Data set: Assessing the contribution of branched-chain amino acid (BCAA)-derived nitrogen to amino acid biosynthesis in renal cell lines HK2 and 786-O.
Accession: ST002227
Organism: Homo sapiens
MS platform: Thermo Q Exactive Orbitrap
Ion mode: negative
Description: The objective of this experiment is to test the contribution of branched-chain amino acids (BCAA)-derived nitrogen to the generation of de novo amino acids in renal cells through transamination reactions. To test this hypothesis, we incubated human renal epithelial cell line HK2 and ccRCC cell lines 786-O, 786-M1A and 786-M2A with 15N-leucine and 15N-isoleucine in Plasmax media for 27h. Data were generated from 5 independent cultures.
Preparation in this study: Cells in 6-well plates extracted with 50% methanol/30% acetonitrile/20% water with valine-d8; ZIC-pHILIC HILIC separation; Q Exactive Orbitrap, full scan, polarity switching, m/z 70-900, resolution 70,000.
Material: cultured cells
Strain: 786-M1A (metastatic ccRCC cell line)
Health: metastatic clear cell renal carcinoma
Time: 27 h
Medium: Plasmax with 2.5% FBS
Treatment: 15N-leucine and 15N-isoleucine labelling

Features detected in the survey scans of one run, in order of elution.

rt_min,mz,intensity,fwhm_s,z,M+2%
1.87,170.101,5.0e4,22,-,-
1.87,451.150,4.9e4,8,-,-
1.87,655.419,4.8e4,8,-,-
1.89,146.965,4.1e5,12,-,-
1.89,156.942,2.4e5,15,-,-
1.89,389.158,8.9e4,7,-,-
1.89,394.850,8.4e4,17,-,-
1.89,134.961,6.1e4,10,-,-
1.89,343.071,5.7e4,7,-,-
1.89,158.851,5.0e4,37,-,-
1.91,164.035,3.4e5,19,-,-
1.91,102.056,3.3e5,33,-,-
1.91,235.953,1.9e5,48,-,-
1.91,140.919,1.6e5,28,-,-
1.91,128.035,1.5e5,24,-,-
1.91,130.050,1.1e5,18,-,-
1.91,310.901,8.0e4,29,-,-
1.91,114.901,5.8e4,10,-,-
1.91,121.065,5.7e4,15,-,-
1.91,160.849,5.1e4,29,-,-
1.94,232.924,5.4e5,38,-,-
1.94,154.036,1.4e5,37,-,-
1.94,222.914,1.4e5,18,-,-
1.94,328.878,1.3e5,18,-,-
1.94,262.907,1.1e5,17,-,-
1.94,313.930,1.1e5,19,-,-
1.94,155.946,5.8e4,20,-,-
1.94,216.087,5.1e4,13,-,-
1.96,154.947,7.4e5,20,-,-
1.96,173.957,3.4e5,27,1,-
1.96,76.970,2.0e5,6,-,-
1.96,183.109,1.1e5,8,-,-
1.96,252.883,1.0e5,33,-,-
1.96,434.842,6.0e4,10,-,-
1.96,100.040,5.3e4,15,-,-
1.96,187.006,5.1e4,10,-,-
1.96,94.977,5.0e4,10,-,-
1.98,174.954,2.7e5,17,-,-
1.98,122.967,1.7e5,247,-,-
1.98,141.923,1.7e5,42,-,-
1.98,142.917,1.3e5,33,-,-
1.98,254.881,1.1e5,46,-,-
1.98,233.923,9.3e4,19,-,-
1.98,207.011,5.3e4,22,-,-
1.98,116.035,5.1e4,29,-,-
2.00,305.081,6.4e4,18,-,-
2.02,183.074,3.7e5,17,-,-
2.02,132.923,1.7e5,39,-,-
2.02,125.899,1.6e5,10,-,-
2.02,105.960,6.5e4,6,-,-
2.02,198.860,6.2e4,20,-,-
2.02,75.015,6.0e4,8,-,-
2.02,76.988,5.9e4,6,-,-
2.04,213.963,2.6e5,18,-,-
2.04,172.991,1.5e5,24,-,-
2.04,99.045,1.3e5,85,-,-
2.04,100.946,1.0e5,9,-,-
2.04,351.020,7.7e4,14,-,-
2.04,239.128,5.5e4,5,-,-
2.04,352.001,4.9e4,13,-,-
2.06,138.019,5.6e5,63,-,-
2.06,98.949,2.8e5,10,-,-
2.06,170.028,1.6e5,20,-,-
2.06,115.920,1.5e5,44,-,-
2.06,435.024,1.2e5,32,-,-
2.06,311.028,8.3e4,18,-,-
2.06,456.984,5.2e4,18,-,-
2.08,108.996,3.3e5,8,-,-
2.08,186.973,1.1e5,25,-,-
2.08,93.019,8.9e4,25,-,-
2.08,92.025,6.8e4,18,-,-
2.10,183.075,3.8e5,11,-,-
2.10,125.900,2.8e5,13,-,-
2.10,76.970,2.1e5,10,-,-
2.10,104.987,1.3e5,10,-,-
2.10,160.061,9.7e4,25,-,-
2.10,371.065,4.9e4,18,-,-
2.10,154.942,4.9e4,8,-,-
2.12,178.815,4.0e5,6,-,-
2.12,353.048,3.7e5,15,1,-
2.12,222.764,2.0e5,6,-,-
2.12,180.812,1.6e5,42,-,-
2.12,224.762,1.5e5,8,-,-
2.12,134.864,1.3e5,6,-,-
2.12,249.781,6.6e4,13,-,-
2.12,220.766,6.2e4,5,-,-
2.12,280.980,5.0e4,10,-,-
2.15,389.153,1.4e5,13,1,-
2.15,244.170,1.1e5,33,-,-
2.15,183.112,5.4e4,10,-,-
2.17,94.029,6.6e4,28,-,-
2.17,416.992,5.7e4,21,-,-
2.17,223.798,5.4e4,11,-,-
2.17,100.040,5.2e4,11,-,-
2.19,138.019,5.8e5,13,-,-
2.19,207.829,8.4e4,31,-,-
2.21,105.936,5.8e5,14,-,-
2.21,334.895,2.7e5,46,-,-
2.23,76.012,5.3e5,5,-,-
2.23,400.867,1.8e5,46,-,-
